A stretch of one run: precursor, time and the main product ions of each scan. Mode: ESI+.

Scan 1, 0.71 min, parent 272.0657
98.9756 14
114.0082 68
119.0188 43
126.0091 24
127.0155 15
127.0378 19
128.0236 100
137.0280 57
140.0047 38
141.0134 14
146.9943 16
154.0214 46
158.9987 18
163.0074 14
163.0269 18
168.0175 18
172.9745 14
177.0153 22
190.9867 21
191.0300 27
208.9975 24
237.0286 23

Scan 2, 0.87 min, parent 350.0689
120.0084 27
134.0058 22
143.0101 65
144.0080 19
148.0214 24
153.0125 35
155.0108 18
156.9996 18
157.0264 100
166.0027 37
167.9999 19
173.0107 21
177.0082 16
182.0155 18
189.0061 35
190.0319 16
191.0213 26
196.0137 16
203.0210 71
205.0165 26
219.0337 20
240.0402 40

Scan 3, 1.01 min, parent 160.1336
71.0738 16
85.0300 18
86.0974 100
89.0390 11
95.0151 5
130.0634 4

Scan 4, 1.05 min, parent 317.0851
85.0305 6
105.0331 29
127.0384 10
132.0271 9
137.0250 7
144.0309 9
149.0595 100
150.0638 13
158.0435 7
163.0242 6
170.0202 6
177.0091 6
185.0372 9
187.0217 6
200.0918 29
201.0093 6
219.0192 6
240.1077 8
257.0674 8
273.0544 12
299.1616 7
317.0839 63

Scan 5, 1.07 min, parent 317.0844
105.0339 27
106.0378 6
127.0378 5
139.0374 6
144.0288 12
147.0247 7
149.0604 100
150.0663 12
156.0777 5
169.0047 5
174.0922 6
185.0422 7
187.0248 6
200.0914 18
203.0430 6
215.0360 8
222.0933 7
225.0332 6
229.0317 5
243.0511 5
273.0559 12
317.0842 40

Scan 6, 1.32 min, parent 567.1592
171.0332 12
191.0229 20
205.0372 18
209.0341 30
215.0232 29
231.0542 44
233.0331 100
249.0664 16
251.0439 90
269.0571 31
275.0433 39
285.0999 14
287.0795 21
293.0555 55
305.0929 36
329.0924 43
331.0677 22
331.0991 20
347.1018 63
349.0799 67
373.0797 20
391.0923 83

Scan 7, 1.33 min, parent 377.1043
137.0604 20
199.0581 100
200.0603 8
203.0529 25
209.0556 4
233.1329 7
259.1114 11

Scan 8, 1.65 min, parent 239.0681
101.0241 85
103.0064 17
106.0102 46
110.9759 32
112.0099 23
115.0150 79
121.0158 42
128.9863 49
129.0563 18
133.0168 23
138.0071 18
147.0125 82
156.0183 72
156.9820 39
161.0305 18
165.0075 23
174.9917 76
185.0130 16
193.0037 100
203.0222 43
211.0141 17
221.0338 77

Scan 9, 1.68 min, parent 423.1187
149.0123 4
174.9916 5
185.0123 16
203.0227 46
221.0337 100
222.0350 6
239.0446 21
249.0295 8
277.0601 54
278.0651 5
295.0679 4
331.0672 7

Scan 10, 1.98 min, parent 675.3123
158.0968 34
159.0990 4
188.0710 10
214.0864 28
215.0890 4
231.1129 100
232.1162 15

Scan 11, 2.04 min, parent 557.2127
158.0970 51
159.1011 5
188.0714 17
214.0858 37
215.0900 6
231.1135 100
232.1165 19
337.1040 18

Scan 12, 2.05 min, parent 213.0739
105.0360 4
130.0668 7
144.0806 8
154.0644 52
155.0676 7
167.0749 25
168.0804 100
169.0835 14
198.1121 4

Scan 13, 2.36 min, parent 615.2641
177.0565 5
453.2101 100
454.2118 24
615.2635 48

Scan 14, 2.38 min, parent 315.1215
105.0346 27
131.0028 5
149.0150 7
149.0604 100
150.0635 7
163.0415 17
169.0481 14
221.0293 5

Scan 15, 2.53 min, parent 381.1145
149.0125 9
203.0530 21
204.0506 5
221.0345 5
381.1172 100

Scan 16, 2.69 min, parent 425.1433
91.0541 4
131.0010 10
149.0099 7
149.0946 4
158.0963 8
203.0252 7
213.1243 8
221.0333 12
231.1145 7
237.0293 4
239.0475 5
247.1379 5
265.1447 7
277.0604 11
293.0990 5
308.1017 5
425.1430 100

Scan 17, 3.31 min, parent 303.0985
105.0712 5
134.0605 5
136.0768 18
164.0708 100
165.0735 14
166.0842 7
171.0506 5
303.0956 22

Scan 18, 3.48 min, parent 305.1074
105.0025 20
114.0073 100
119.0183 15
126.0081 30
127.0143 8
128.0234 78
133.0337 14
140.0052 53
142.0387 65
149.0103 16
154.0208 58
163.0258 9
168.0364 47
173.0123 9
182.0341 28
190.9860 13
191.0242 11
196.0489 34
208.9980 22
210.0658 32
227.0084 8
237.0279 15

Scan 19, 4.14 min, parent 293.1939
72.0810 16
120.0803 5
132.9942 4
149.0105 6
156.1398 5
157.0525 4
171.0688 6
175.0659 10
189.0775 7
193.0752 6
193.1221 9
194.0855 7
202.1272 9
207.0903 9
212.0966 42
213.0998 4
230.1068 100
231.1094 13
239.1093 5
248.1170 87
249.1202 8
257.1156 15

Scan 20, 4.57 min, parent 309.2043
156.0772 8
206.0838 17
207.0869 6
234.0800 5
235.0878 5
263.0820 100
264.0833 16
281.0919 12

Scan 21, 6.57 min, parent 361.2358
105.0340 26
149.0598 100
150.0610 9
361.2347 26

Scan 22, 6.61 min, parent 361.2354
105.0334 9
149.0613 30
163.0763 6
167.0237 5
361.2344 100

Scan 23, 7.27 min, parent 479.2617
203.0494 14
479.2611 100

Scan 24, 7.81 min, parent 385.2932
149.0119 8
191.0383 6
198.9898 5
203.0530 100
204.0567 7
205.0618 5
293.0509 4
385.2950 74

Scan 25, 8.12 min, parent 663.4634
247.2081 5
622.0229 14
663.4646 100

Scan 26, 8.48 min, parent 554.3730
505.3420 6
554.3687 100

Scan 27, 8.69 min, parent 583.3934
331.2136 3
389.2587 4
390.2559 4
447.2862 3
558.0112 3
583.3918 100

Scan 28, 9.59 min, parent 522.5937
203.0539 21
381.3300 6
522.5975 100

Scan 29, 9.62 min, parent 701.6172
105.0711 8
131.0844 8
203.0531 12
355.3048 11
365.1009 6
367.2926 7
384.3282 100
385.3285 26
386.3401 5
401.3526 57
402.3508 9
665.5959 33
666.5987 12
667.6057 5
698.9761 12
699.4768 16
699.9816 11

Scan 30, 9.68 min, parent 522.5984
203.0504 12
522.5977 100

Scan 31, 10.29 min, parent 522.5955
203.0479 4
381.3323 5
522.5972 100

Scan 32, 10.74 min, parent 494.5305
146.9140 4
203.0555 4
226.8945 5
318.7890 6
336.8053 12
354.8146 4
381.8038 8
426.8000 8
494.5331 100

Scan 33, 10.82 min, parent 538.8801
203.0523 100
204.0567 6
205.0695 5
281.2951 6
282.2798 45
283.2809 6
299.3063 11
300.3108 4
318.7932 5
336.7990 6
381.8017 5
426.8016 9
489.8103 5
536.6157 12

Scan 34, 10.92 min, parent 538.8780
203.0528 100
281.2951 4
282.2807 31
283.2838 5
299.3086 5
336.8017 6
381.8029 11
426.8011 8
536.6129 9
537.2554 5

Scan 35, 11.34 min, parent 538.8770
203.0536 100
204.0539 10
205.0657 6
282.2795 17
299.3069 4
426.8001 6
536.6143 6

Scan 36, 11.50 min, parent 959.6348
99.0820 5
117.0930 4
157.1219 5
186.1254 4
207.0251 3
417.2559 2
475.2873 6
476.2933 2
533.3264 4
591.3842 4
592.3743 4
649.4125 6
707.4616 6
708.4559 3
765.4973 6
766.5034 5
823.5306 6
957.6561 5
959.6360 100

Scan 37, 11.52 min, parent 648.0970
203.0542 7
207.0258 10
337.1061 24
338.1070 5
380.2451 7
447.2997 5
632.4200 5
645.4855 4
648.1035 100

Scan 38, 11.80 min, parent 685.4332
207.0250 1
553.3314 1
685.4349 100

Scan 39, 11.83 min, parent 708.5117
203.0520 7
439.2038 12
495.2654 68
496.2681 16
497.2739 5
551.3283 81
552.3310 30
553.3328 5
607.3898 100
608.3943 45
609.3954 8
663.4526 90
664.4553 42
665.4601 8

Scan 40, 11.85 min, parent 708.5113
190.9023 6
203.0525 18
207.0249 7
439.2010 16
440.2086 5
495.2697 84
496.2704 32
551.3289 100
552.3327 44
553.3340 10
607.3919 100
608.3950 43
609.4017 10
663.4537 76
664.4575 36
665.4612 9
708.5097 6

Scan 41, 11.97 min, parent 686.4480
87.0464 4
200.9794 5
203.0460 8
207.0242 10
481.3061 5
505.3277 4
591.3787 5
670.7658 5
683.4406 5
686.4462 100

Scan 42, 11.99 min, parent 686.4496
203.0534 12
207.0235 6
409.2542 6
496.3320 8
559.5101 6
683.4315 6
686.4432 100

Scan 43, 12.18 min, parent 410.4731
184.9777 7
203.0524 6
207.0225 14
410.4733 100

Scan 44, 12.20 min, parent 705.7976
190.9026 7
203.0527 14
207.0249 16
423.2682 7
452.7812 5
475.2859 6
568.3625 6
591.3680 5
690.7960 5
705.8010 100

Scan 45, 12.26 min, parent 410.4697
184.9792 7
203.0560 3
207.0238 11
410.4731 100

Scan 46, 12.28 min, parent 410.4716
135.0049 4
184.9790 8
207.0237 17
231.0839 4
410.4727 100

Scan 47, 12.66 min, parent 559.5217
184.9787 5
200.9745 11
207.0252 10
559.5183 100

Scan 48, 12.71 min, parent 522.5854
158.9659 15
179.0018 15
184.9824 39
200.9744 18
203.0516 29
207.0238 100
270.2783 16
270.3123 16
284.2927 16
461.0669 13

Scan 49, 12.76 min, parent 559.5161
184.9813 5
193.0113 4
200.9743 8
203.0502 4
207.0258 15
559.5167 100

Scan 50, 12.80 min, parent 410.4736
162.0491 7
184.9736 6
207.0252 15
410.4735 100

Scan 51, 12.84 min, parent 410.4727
154.9688 7
176.0681 5
184.9826 11
207.0256 22
410.4704 100

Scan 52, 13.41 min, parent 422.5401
112.9912 13
131.0017 90
149.0114 100
167.0234 66
257.0373 13
329.9144 13
331.9550 18

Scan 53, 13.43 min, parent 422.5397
131.0029 76
149.0118 100
167.0208 66
185.0332 14
226.8955 13
289.9455 13
307.9966 14
329.9640 14
415.9743 17

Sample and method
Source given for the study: food metagenome
Instrument: maXis
Method: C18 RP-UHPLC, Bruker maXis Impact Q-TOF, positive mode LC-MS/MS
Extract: ethanol
Material: food and beverage
Study: Global Foodomics dataset 3500
